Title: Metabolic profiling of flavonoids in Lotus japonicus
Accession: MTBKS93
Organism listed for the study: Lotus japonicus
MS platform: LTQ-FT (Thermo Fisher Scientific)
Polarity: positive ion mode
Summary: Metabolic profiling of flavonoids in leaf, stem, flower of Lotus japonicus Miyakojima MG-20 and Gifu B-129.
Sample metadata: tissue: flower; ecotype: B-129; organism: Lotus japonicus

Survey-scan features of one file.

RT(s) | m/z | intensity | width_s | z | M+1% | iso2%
1799 | 348.130 | 8.8e4 | 5 | - | - | -
1801 | 252.218 | 5.5e4 | 7 | - | - | -
1802 | 348.130 | 1.1e5 | 7 | 1 | 14 | -
1802 | 370.112 | 9.2e4 | 10 | - | - | -
1802 | 295.268 | 4.5e4 | 15 | - | - | -
1802 | 321.119 | 2.3e4 | 9 | - | - | -
1803 | 365.157 | 8.3e4 | 11 | 1 | 15 | -
1804 | 272.192 | 7.6e4 | 10 | - | - | -
1804 | 378.031 | 2.6e4 | 41 | - | - | -
1804 | 284.208 | 2.5e4 | 23 | - | - | -
1805 | 379.102 | 8.1e4 | 11 | 1 | 17 | -
1805 | 305.158 | 3.7e4 | 95 | - | - | -
1806 | 374.146 | 6.3e4 | 9 | 1 | 14 | -
1806 | 409.112 | 4.0e4 | 16 | 1 | 19 | -
1806 | 735.215 | 4.0e4 | 8 | 1 | 29 | -
1806 | 765.226 | 2.9e4 | 8 | 1 | 42 | -
1807 | 252.218 | 5.6e4 | 8 | - | - | -
1808 | 325.141 | 2.3e4 | 7 | - | - | -
1811 | 378.120 | 1.0e5 | 10 | 1 | 19 | -
1811 | 540.174 | 7.2e4 | 11 | 1 | 32 | -
1811 | 597.148 | 2.4e4 | 7 | - | - | -
1812 | 557.200 | 1.4e5 | 10 | 1 | 25 | -
1812 | 562.156 | 1.3e5 | 10 | 1 | 27 | -
1813 | 643.114 | 2.4e4 | 9 | 1 | 37 | 55
1814 | 252.218 | 5.6e4 | 7 | - | - | -
1815 | 353.145 | 9.0e4 | 7 | - | - | -
1815 | 548.200 | 4.3e4 | 9 | 1 | 29 | -
1815 | 553.156 | 2.8e4 | 9 | 1 | 31 | -
1815 | 271.185 | 2.6e4 | 26 | - | - | -
1817 | 550.257 | 2.8e4 | 8 | - | - | -
1818 | 375.128 | 9.5e4 | 10 | 1 | 16 | -
1819 | 370.172 | 8.2e4 | 9 | 1 | 17 | -
1820 | 335.135 | 9.4e4 | 10 | 1 | 14 | -
1820 | 611.164 | 3.2e4 | 8 | 1 | 34 | -
1820 | 461.065 | 2.7e4 | 8 | - | - | -
1821 | 252.218 | 5.3e4 | 10 | - | - | -
1823 | 334.141 | 2.8e4 | 7 | 1 | 18 | -
1824 | 865.243 | 5.5e4 | 7 | 1 | 33 | -
1825 | 378.031 | 2.6e4 | 5 | - | - | -
1825 | 540.615 | 2.5e4 | 22 | - | - | -
1826 | 810.921 | 1.4e5 | 68 | - | - | -
1826 | 263.150 | 5.3e4 | 4 | - | - | -
1826 | 261.132 | 3.5e4 | 14 | - | - | -
1826 | 271.185 | 2.6e4 | 4 | - | - | -
1827 | 870.308 | 7.9e4 | 7 | 1 | 46 | 11
1828 | 1123.687 | 1.4e5 | 86 | 1 | 69 | 27
1828 | 285.132 | 4.1e4 | 4 | - | - | -
1828 | 843.224 | 2.6e4 | 8 | 1 | 46 | -
1828 | 270.123 | 2.5e4 | 5 | - | - | -
1829 | 379.102 | 3.6e4 | 7 | 1 | 17 | -
1829 | 816.990 | 3.2e4 | 9 | 1 | 35 | 60
1829 | 814.993 | 2.7e4 | 12 | 1 | 41 | -
1830 | 643.154 | 3.3e4 | 8 | 1 | 23 | -
1830 | 261.132 | 2.9e4 | 5 | - | - | -
1831 | 395.195 | 2.7e4 | 7 | - | - | -
1833 | 389.219 | 3.4e4 | 10 | 1 | 24 | -
1833 | 873.273 | 2.9e4 | 6 | 1 | 45 | -
1834 | 740.122 | 6.1e4 | 20 | 1 | 37 | -
1834 | 261.132 | 3.0e4 | 14 | - | - | -
1835 | 481.085 | 1.2e5 | 9 | 1 | 12 | -
1835 | 250.210 | 4.7e4 | 7 | - | - | -
1838 | 962.162 | 5.9e4 | 14 | 1 | 22 | -
1838 | 300.203 | 2.5e4 | 72 | - | - | -
1838 | 319.046 | 2.5e4 | 15 | - | - | -
1839 | 964.205 | 5.2e4 | 16 | 1 | 20 | -
1839 | 376.034 | 3.2e4 | 82 | - | - | -
1839 | 478.989 | 2.8e4 | 18 | - | - | -
1840 | 275.107 | 3.4e4 | 6 | - | - | -
1840 | 378.031 | 2.8e4 | 150 | - | - | -
1840 | 526.159 | 2.7e4 | 17 | - | - | -
1842 | 480.599 | 5.7e4 | 16 | - | - | -
1843 | 482.094 | 8.4e4 | 12 | - | - | -
1845 | 980.170 | 4.3e4 | 18 | - | - | -
1846 | 588.196 | 7.9e4 | 9 | 1 | 25 | -
1846 | 481.265 | 5.2e4 | 10 | - | - | -
1847 | 512.058 | 4.9e4 | 10 | 1 | 51 | 37
1847 | 284.208 | 2.7e4 | 20 | - | - | -
1848 | 476.309 | 9.9e4 | 9 | 1 | 16 | -
1848 | 740.623 | 4.7e4 | 10 | - | - | -
1848 | 980.672 | 4.2e4 | 8 | - | - | -
1848 | 504.341 | 4.0e4 | 9 | - | - | -
1848 | 479.085 | 4.0e4 | 19 | - | - | -
1849 | 500.074 | 7.7e4 | 15 | 2 | 46 | -
1849 | 375.128 | 3.3e4 | 10 | 1 | 17 | -
1849 | 1089.381 | 3.0e4 | 14 | 1 | 68 | -
1850 | 353.146 | 7.9e4 | 10 | 1 | 16 | -
1850 | 261.132 | 3.6e4 | 7 | - | - | -
1850 | 267.237 | 2.7e4 | 4 | - | - | -
1850 | 370.173 | 2.7e4 | 10 | - | - | -
1850 | 335.135 | 2.6e4 | 10 | - | - | -
1852 | 250.210 | 5.1e4 | 28 | - | - | -
1853 | 757.223 | 3.0e4 | 9 | 1 | 35 | -
1854 | 1075.265 | 5.2e4 | 9 | 1 | 48 | -
1854 | 267.237 | 2.8e4 | 11 | - | - | -
1855 | 1123.688 | 5.6e4 | 11 | 1 | 70 | 24
1855 | 252.218 | 5.6e4 | 20 | - | - | -
1856 | 811.424 | 5.2e4 | 16 | - | - | -
1856 | 469.356 | 4.2e4 | 13 | 1 | 30 | -
1857 | 749.195 | 4.4e4 | 6 | 1 | 28 | -
1857 | 505.364 | 3.3e4 | 9 | 1 | 31 | -
1859 | 252.218 | 5.7e4 | 4 | - | - | -
1859 | 843.262 | 5.7e4 | 6 | 1 | 46 | -
1859 | 261.132 | 3.6e4 | 10 | - | - | -
1860 | 500.074 | 7.7e4 | 6 | - | - | -
1860 | 510.182 | 4.3e4 | 7 | 1 | 20 | -
1860 | 301.054 | 2.4e4 | 16 | - | - | -
1861 | 740.623 | 4.3e4 | 6 | - | - | -
1861 | 985.184 | 3.3e4 | 8 | - | - | -
1861 | 481.119 | 2.5e4 | 25 | - | - | -
1862 | 252.218 | 4.9e4 | 12 | - | - | -
1863 | 964.206 | 3.5e4 | 17 | - | - | -
1863 | 483.107 | 1.5e5 | 10 | - | - | -
1864 | 482.093 | 8.3e4 | 16 | - | - | -
1867 | 963.203 | 1.3e5 | 19 | - | - | -
1867 | 484.108 | 3.9e4 | 18 | - | - | -
1867 | 962.162 | 3.5e4 | 17 | 1 | 23 | -
1869 | 319.046 | 3.1e4 | 17 | - | - | -
1870 | 483.107 | 1.4e5 | 9 | - | - | -
1870 | 961.159 | 5.8e4 | 18 | - | - | -
1871 | 250.211 | 4.7e4 | 8 | - | - | -
1871 | 480.987 | 3.7e4 | 20 | - | - | -
1871 | 480.603 | 2.4e4 | 11 | - | - | -
1872 | 480.600 | 3.0e4 | 18 | - | - | -
1875 | 481.112 | 5.0e4 | 7 | - | - | -
1875 | 688.380 | 2.6e4 | 7 | - | - | -
1875 | 1023.111 | 2.6e4 | 9 | 1 | 54 | 61
1875 | 740.121 | 7.0e4 | 8 | 1 | 32 | -
1875 | 252.218 | 6.2e4 | 8 | - | - | -
1875 | 980.170 | 4.8e4 | 11 | 2 | 97 | -
1875 | 508.060 | 4.3e4 | 6 | 2 | 44 | -
1875 | 1089.381 | 2.4e4 | 9 | - | - | -
1877 | 500.074 | 8.4e4 | 10 | 2 | 46 | -
1877 | 512.057 | 3.9e4 | 10 | 2 | 65 | -
1877 | 513.056 | 3.1e4 | 9 | 1 | 50 | -
1880 | 1113.243 | 4.7e4 | 11 | 1 | 61 | -
1880 | 612.151 | 3.6e4 | 6 | - | - | -
1880 | 931.222 | 3.0e4 | 10 | 1 | 43 | -
1881 | 565.106 | 3.2e4 | 9 | 2 | 82 | -
1881 | 344.229 | 2.6e4 | 149 | - | - | -
1882 | 305.580 | 3.5e4 | 10 | 2 | 29 | -
1882 | 376.034 | 2.7e4 | 6 | 1 | 29 | -
1883 | 305.582 | 1.2e5 | 10 | 2 | 24 | -
1883 | 252.218 | 5.2e4 | 9 | - | - | -
1883 | 250.210 | 4.8e4 | 14 | - | - | -
1884 | 305.584 | 8.7e4 | 10 | 2 | 34 | -
1884 | 306.084 | 3.0e4 | 11 | - | - | -
1884 | 289.072 | 2.9e4 | 5 | - | - | -
1885 | 630.138 | 2.9e4 | 8 | 2 | 85 | -
1886 | 261.132 | 4.0e4 | 33 | - | - | -
1886 | 473.108 | 3.8e4 | 10 | - | - | -
1886 | 366.086 | 3.4e4 | 7 | - | - | -
1886 | 614.172 | 2.5e4 | 10 | - | - | -
1887 | 475.220 | 1.3e5 | 63 | 1 | 26 | -
1888 | 843.261 | 1.1e5 | 11 | 1 | 39 | 11
1889 | 363.157 | 2.8e4 | 9 | - | - | -
1890 | 555.174 | 9.6e4 | 8 | 1 | 27 | -
1890 | 579.174 | 4.1e4 | 8 | 1 | 37 | -
1891 | 291.088 | 3.6e4 | 10 | - | - | -
1891 | 480.161 | 2.3e4 | 6 | - | - | -
1892 | 378.120 | 7.3e4 | 10 | 1 | 19 | -
1892 | 557.201 | 5.8e4 | 9 | 1 | 26 | -
1892 | 540.174 | 4.7e4 | 8 | 1 | 25 | -
1893 | 562.156 | 5.1e4 | 8 | 1 | 22 | -
1894 | 510.182 | 7.2e4 | 8 | 1 | 25 | -
1897 | 657.170 | 3.3e4 | 6 | - | - | -
1897 | 376.034 | 3.0e4 | 16 | 1 | 17 | -
1898 | 272.193 | 8.1e4 | 45 | - | - | -
1898 | 394.151 | 2.7e4 | 8 | - | - | -
1899 | 727.212 | 5.4e4 | 7 | 1 | 36 | -
1899 | 505.364 | 3.3e4 | 20 | - | - | -
1900 | 252.218 | 5.5e4 | 8 | - | - | -
1900 | 841.246 | 3.6e4 | 8 | 1 | 49 | -
1901 | 250.210 | 5.5e4 | 9 | - | - | -
1901 | 287.071 | 5.4e4 | 13 | - | - | -
1901 | 284.208 | 2.4e4 | 77 | - | - | -
1902 | 295.269 | 4.1e4 | 21 | - | - | -
1902 | 638.124 | 2.9e4 | 14 | - | - | -
1903 | 630.138 | 7.3e4 | 16 | 2 | 58 | -
1905 | 306.084 | 6.0e4 | 12 | - | - | -
1905 | 305.580 | 5.4e4 | 13 | 2 | 39 | -
1905 | 935.218 | 5.3e4 | 12 | 2 | 93 | -
1906 | 305.584 | 1.5e5 | 13 | 2 | 32 | -
1906 | 641.175 | 5.2e4 | 11 | - | - | -
1906 | 434.276 | 4.6e4 | 7 | 2 | 51 | -
1910 | 252.218 | 5.9e4 | 14 | - | - | -
1910 | 366.086 | 4.3e4 | 20 | 2 | 31 | -
1910 | 642.121 | 3.1e4 | 15 | - | - | -
1913 | 657.170 | 1.5e5 | 8 | 1 | 30 | 6
1914 | 261.132 | 4.0e4 | 20 | - | - | -
1914 | 419.252 | 6.5e4 | 8 | 1 | 19 | -
1915 | 799.234 | 6.7e4 | 8 | 1 | 37 | -
1918 | 389.219 | 4.3e4 | 11 | - | - | -
1918 | 696.247 | 3.2e4 | 9 | 1 | 35 | -
1919 | 252.218 | 5.2e4 | 4 | - | - | -
1919 | 520.335 | 5.1e4 | 10 | - | - | -
1919 | 525.291 | 3.3e4 | 10 | - | - | -
1919 | 450.160 | 2.9e4 | 8 | - | - | -
1921 | 272.192 | 8.3e4 | 20 | - | - | -
1921 | 378.120 | 7.0e4 | 9 | 1 | 18 | -
1921 | 557.200 | 5.0e4 | 9 | 1 | 24 | -
1921 | 250.210 | 4.7e4 | 11 | - | - | -
1921 | 562.156 | 4.4e4 | 9 | 1 | 29 | -
1921 | 540.174 | 3.5e4 | 8 | 1 | 23 | -
1922 | 252.218 | 5.7e4 | 29 | - | - | -
1923 | 305.158 | 3.2e4 | 21 | - | - | -
1924 | 537.193 | 3.8e4 | 10 | 1 | 25 | -
1925 | 467.121 | 2.4e4 | 8 | - | - | -
1926 | 505.364 | 5.8e4 | 36 | - | - | -
1928 | 757.223 | 3.9e4 | 8 | 1 | 50 | -
1929 | 422.204 | 5.3e4 | 8 | 1 | 18 | -
1929 | 427.159 | 5.3e4 | 8 | - | - | -
1929 | 250.210 | 5.0e4 | 6 | - | - | -
1932 | 272.192 | 8.3e4 | 18 | 1 | 6 | -
1933 | 363.157 | 3.5e4 | 8 | - | - | -
1934 | 1123.686 | 1.1e5 | 35 | 1 | 63 | 29
1936 | 627.159 | 3.4e4 | 8 | 1 | 27 | -
1937 | 337.091 | 2.9e4 | 8 | - | - | -
1937 | 494.150 | 2.7e4 | 8 | - | - | -
1939 | 867.219 | 2.5e4 | 18 | 1 | 65 | -
1940 | 635.258 | 5.1e4 | 7 | 1 | 25 | -
1940 | 295.268 | 4.3e4 | 10 | - | - | -
1945 | 944.271 | 4.5e4 | 7 | 1 | 58 | -
1946 | 272.192 | 8.2e4 | 12 | - | - | -
1947 | 484.079 | 8.5e4 | 12 | 2 | 45 | -
1948 | 1073.385 | 4.2e4 | 16 | - | - | -
1948 | 271.186 | 3.2e4 | 4 | - | - | -
1948 | 376.034 | 3.1e4 | 52 | - | - | -
1948 | 951.152 | 2.5e4 | 10 | 1 | 43 | -
1949 | 716.129 | 8.6e4 | 11 | 2 | 64 | -
1949 | 496.062 | 4.4e4 | 13 | 2 | 40 | -
1949 | 728.113 | 2.5e4 | 9 | - | - | -
1950 | 946.233 | 1.2e5 | 12 | 1 | 50 | 15
1950 | 948.180 | 5.1e4 | 9 | 2 | 85 | -
1950 | 492.065 | 3.5e4 | 12 | - | - | -
1950 | 991.120 | 3.3e4 | 12 | 1 | 53 | 60
1951 | 497.061 | 2.6e4 | 12 | 2 | 61 | -
1951 | 644.317 | 2.5e4 | 9 | - | - | -
1951 | 649.272 | 2.4e4 | 9 | - | - | -
1951 | 1091.394 | 2.3e4 | 7 | 1 | 46 | -
1951 | 1074.389 | 2.3e4 | 14 | 1 | 42 | -
1952 | 666.237 | 7.5e4 | 10 | 1 | 36 | -
1952 | 625.180 | 2.6e4 | 10 | - | - | -
1952 | 724.115 | 2.5e4 | 9 | - | - | -
1953 | 1089.282 | 8.6e4 | 9 | 1 | 56 | 16
1953 | 295.269 | 3.9e4 | 36 | - | - | -
1953 | 520.232 | 3.0e4 | 10 | - | - | -
1953 | 463.126 | 2.3e4 | 9 | - | - | -
1954 | 250.210 | 4.8e4 | 19 | - | - | -
1954 | 252.218 | 4.7e4 | 6 | - | - | -
1955 | 261.132 | 4.3e4 | 19 | - | - | -
1955 | 463.089 | 3.0e4 | 16 | - | - | -
1955 | 272.192 | 8.0e4 | 6 | 1 | 6 | -
1956 | 607.206 | 2.7e4 | 9 | - | - | -
1958 | 526.268 | 3.8e4 | 8 | 1 | 26 | -
1958 | 331.104 | 3.1e4 | 7 | - | - | -
1959 | 915.189 | 4.2e4 | 7 | 1 | 49 | -
1959 | 415.235 | 2.9e4 | 8 | - | - | -
1960 | 451.081 | 6.1e4 | 4 | 1 | 25 | -
1960 | 261.132 | 4.1e4 | 20 | - | - | -
1960 | 531.210 | 3.4e4 | 9 | - | - | -
1961 | 937.172 | 4.9e4 | 7 | 1 | 42 | -
1962 | 376.034 | 2.9e4 | 28 | - | - | -
1963 | 657.170 | 3.9e4 | 9 | 1 | 31 | -
1964 | 473.071 | 1.2e5 | 11 | 1 | 16 | -
1964 | 901.173 | 9.1e4 | 7 | 1 | 39 | 12
1964 | 923.156 | 5.5e4 | 8 | 1 | 50 | -
1964 | 252.218 | 4.6e4 | 8 | - | - | -
1964 | 470.063 | 2.5e4 | 8 | 2 | 42 | -
1965 | 551.215 | 4.6e4 | 10 | 1 | 21 | -
1966 | 857.277 | 3.2e4 | 9 | 1 | 40 | -
1966 | 1059.368 | 2.5e4 | 11 | 1 | 55 | -
1967 | 271.185 | 2.7e4 | 6 | - | - | -
1968 | 272.192 | 8.8e4 | 13 | 1 | 8 | -
1969 | 649.141 | 4.1e4 | 10 | 1 | 32 | -
1970 | 811.925 | 2.4e4 | 29 | - | - | -
1971 | 611.164 | 4.3e4 | 9 | 1 | 26 | -
1971 | 914.262 | 2.5e4 | 8 | 1 | 48 | -
1974 | 505.364 | 5.6e4 | 23 | 1 | 33 | -
1975 | 666.237 | 4.1e4 | 7 | 1 | 32 | -
1976 | 655.191 | 1.2e5 | 7 | 1 | 31 | 6
1976 | 316.224 | 3.9e4 | 7 | - | - | -
1977 | 373.115 | 5.2e4 | 10 | - | - | -
1978 | 272.192 | 8.3e4 | 10 | - | - | -
1978 | 475.147 | 7.3e4 | 8 | 1 | 21 | -
1978 | 261.132 | 3.9e4 | 6 | - | - | -
1978 | 467.118 | 3.9e4 | 8 | - | - | -
1978 | 462.163 | 3.6e4 | 7 | - | - | -
1978 | 621.185 | 3.0e4 | 7 | 1 | 31 | -
1979 | 603.136 | 6.4e4 | 18 | 1 | 31 | -
1980 | 290.576 | 5.4e4 | 9 | 2 | 24 | -
1980 | 250.210 | 5.1e4 | 13 | - | - | -
1980 | 290.574 | 2.5e4 | 6 | 2 | 29 | -
1981 | 680.253 | 6.6e4 | 9 | 1 | 36 | -
1981 | 290.577 | 5.9e4 | 12 | 2 | 22 | -
1981 | 290.579 | 5.0e4 | 10 | 2 | 26 | -
1982 | 298.087 | 5.6e4 | 10 | - | - | -
1982 | 1161.305 | 4.9e4 | 8 | 1 | 55 | -
1982 | 1175.321 | 1.5e5 | 10 | 1 | 61 | 28
1982 | 1197.303 | 4.4e4 | 12 | 1 | 62 | 22
1982 | 564.362 | 3.0e4 | 8 | - | - | -
1983 | 297.586 | 1.5e5 | 10 | 2 | 38 | -
1983 | 297.582 | 5.6e4 | 11 | 2 | 32 | -
1983 | 252.218 | 5.4e4 | 39 | 1 | 16 | -
1985 | 1189.337 | 1.3e5 | 9 | 1 | 59 | 22
1985 | 614.143 | 5.1e4 | 11 | - | - | -
1985 | 607.135 | 3.5e4 | 11 | 2 | 52 | -
1986 | 261.132 | 4.1e4 | 8 | - | - | -
1986 | 358.088 | 4.1e4 | 14 | - | - | -
1986 | 267.237 | 2.9e4 | 6 | - | - | -
1987 | 512.346 | 7.4e4 | 7 | 1 | 21 | -
1987 | 697.166 | 3.8e4 | 11 | - | - | -
1987 | 614.645 | 3.0e4 | 10 | - | - | -
1987 | 376.034 | 2.9e4 | 26 | - | - | -
1987 | 626.127 | 2.6e4 | 8 | 2 | 58 | -
1987 | 644.264 | 2.6e4 | 7 | - | - | -
1987 | 904.219 | 2.3e4 | 11 | 1 | 46 | -
1989 | 284.208 | 2.3e4 | 23 | - | - | -
1990 | 252.088 | 7.0e4 | 4 | - | - | -
1990 | 287.071 | 3.7e4 | 5 | - | - | -
1990 | 536.230 | 2.8e4 | 7 | - | - | -
1991 | 505.364 | 4.3e4 | 22 | - | - | -
1991 | 607.205 | 4.0e4 | 16 | 1 | 44 | -
1992 | 272.192 | 8.0e4 | 10 | - | - | -
1993 | 261.132 | 3.5e4 | 4 | - | - | -
1995 | 250.210 | 4.8e4 | 13 | - | - | -
1995 | 481.100 | 2.8e4 | 19 | - | - | -
1995 | 271.185 | 2.6e4 | 4 | - | - | -
1996 | 1123.686 | 1.1e5 | 18 | - | - | -
1996 | 287.071 | 8.1e4 | 11 | - | - | -
1996 | 309.053 | 3.2e4 | 7 | - | - | -
1998 | 589.195 | 3.0e4 | 8 | 1 | 28 | -
1999 | 1124.689 | 7.6e4 | 17 | 1 | 41 | -
1999 | 480.171 | 4.3e4 | 9 | 1 | 21 | -
1999 | 365.136 | 3.0e4 | 10 | - | - | -
2000 | 267.237 | 3.1e4 | 34 | - | - | -
2003 | 627.159 | 1.5e5 | 8 | 1 | 32 | -
2003 | 276.145 | 2.4e4 | 8 | - | - | -
2004 | 680.252 | 2.7e4 | 6 | - | - | -
2008 | 465.087 | 3.1e4 | 5 | - | - | -
2008 | 992.123 | 2.4e4 | 15 | - | - | -
2008 | 488.091 | 6.4e4 | 19 | - | - | -
2008 | 948.179 | 6.3e4 | 13 | 2 | 91 | -
2008 | 1073.385 | 3.7e4 | 19 | - | - | -
2008 | 497.061 | 2.8e4 | 16 | - | - | -
2008 | 284.208 | 2.3e4 | 15 | - | - | -
2009 | 946.233 | 4.7e4 | 15 | 1 | 45 | 20
2010 | 303.051 | 2.3e4 | 15 | - | - | -
2012 | 716.129 | 7.8e4 | 15 | 2 | 72 | -
2012 | 478.989 | 2.3e4 | 10 | - | - | -
2013 | 376.034 | 3.2e4 | 23 | - | - | -
2013 | 480.986 | 2.8e4 | 13 | - | - | -
2013 | 465.121 | 2.5e4 | 13 | - | - | -
2014 | 484.079 | 8.8e4 | 18 | 2 | 52 | -
2014 | 983.125 | 3.0e4 | 16 | - | - | -
2015 | 496.062 | 4.6e4 | 16 | 2 | 43 | -
2015 | 991.120 | 4.2e4 | 16 | - | - | -
2015 | 492.065 | 3.8e4 | 15 | 2 | 42 | -
2016 | 272.192 | 7.9e4 | 24 | - | - | -
2016 | 1074.389 | 2.4e4 | 19 | - | - | -
2017 | 261.132 | 4.5e4 | 17 | - | - | -
2017 | 271.186 | 3.6e4 | 19 | - | - | -
2017 | 989.337 | 3.3e4 | 7 | 1 | 54 | -
2018 | 250.210 | 4.7e4 | 6 | - | - | -
2018 | 510.182 | 3.6e4 | 8 | - | - | -
2018 | 463.089 | 3.2e4 | 19 | 1 | 28 | -
2020 | 869.277 | 2.7e4 | 7 | 1 | 38 | -
2023 | 579.153 | 7.4e4 | 7 | 1 | 33 | -
2023 | 505.364 | 5.8e4 | 10 | 1 | 30 | -
2023 | 252.218 | 4.5e4 | 7 | - | - | -
2024 | 625.180 | 1.1e5 | 7 | 1 | 33 | -
2024 | 1081.253 | 3.1e4 | 5 | - | - | -
2025 | 663.158 | 5.6e4 | 6 | 1 | 29 | -
2025 | 261.132 | 4.2e4 | 9 | - | - | -
2025 | 1059.271 | 2.6e4 | 6 | 1 | 48 | -
2027 | 250.210 | 5.1e4 | 8 | - | - | -
2027 | 320.589 | 2.5e4 | 9 | 2 | 22 | -
2028 | 911.729 | 5.3e4 | 15 | - | - | -
2028 | 595.190 | 4.4e4 | 12 | - | - | -
2029 | 1191.345 | 6.5e4 | 14 | - | - | -
2029 | 252.218 | 6.5e4 | 7 | - | - | -
2031 | 298.087 | 1.3e5 | 11 | - | - | -
2031 | 297.582 | 8.5e4 | 15 | 1 | 18 | -
2031 | 378.031 | 3.1e4 | 17 | - | - | -
2032 | 300.203 | 2.3e4 | 126 | - | - | -
2033 | 250.211 | 6.4e4 | 18 | - | - | -
2033 | 376.034 | 3.6e4 | 3 | - | - | -
2033 | 595.194 | 3.4e4 | 13 | - | - | -
2033 | 298.084 | 3.4e4 | 13 | - | - | -
2033 | 912.231 | 2.6e4 | 15 | - | - | -
2033 | 814.995 | 2.5e4 | 12 | - | - | -
2034 | 596.159 | 1.3e5 | 14 | - | - | -
2034 | 252.218 | 6.2e4 | 5 | 1 | 17 | -
2034 | 305.159 | 2.6e4 | 14 | - | - | -
2035 | 358.088 | 4.8e4 | 12 | - | - | -
2035 | 261.132 | 4.3e4 | 7 | - | - | -
2035 | 626.127 | 3.3e4 | 18 | 2 | 68 | -
2036 | 911.227 | 6.3e4 | 15 | - | - | -
2036 | 622.130 | 3.1e4 | 15 | 2 | 74 | -
2037 | 614.144 | 8.1e4 | 17 | 2 | 59 | -
2037 | 417.250 | 4.1e4 | 8 | - | - | -
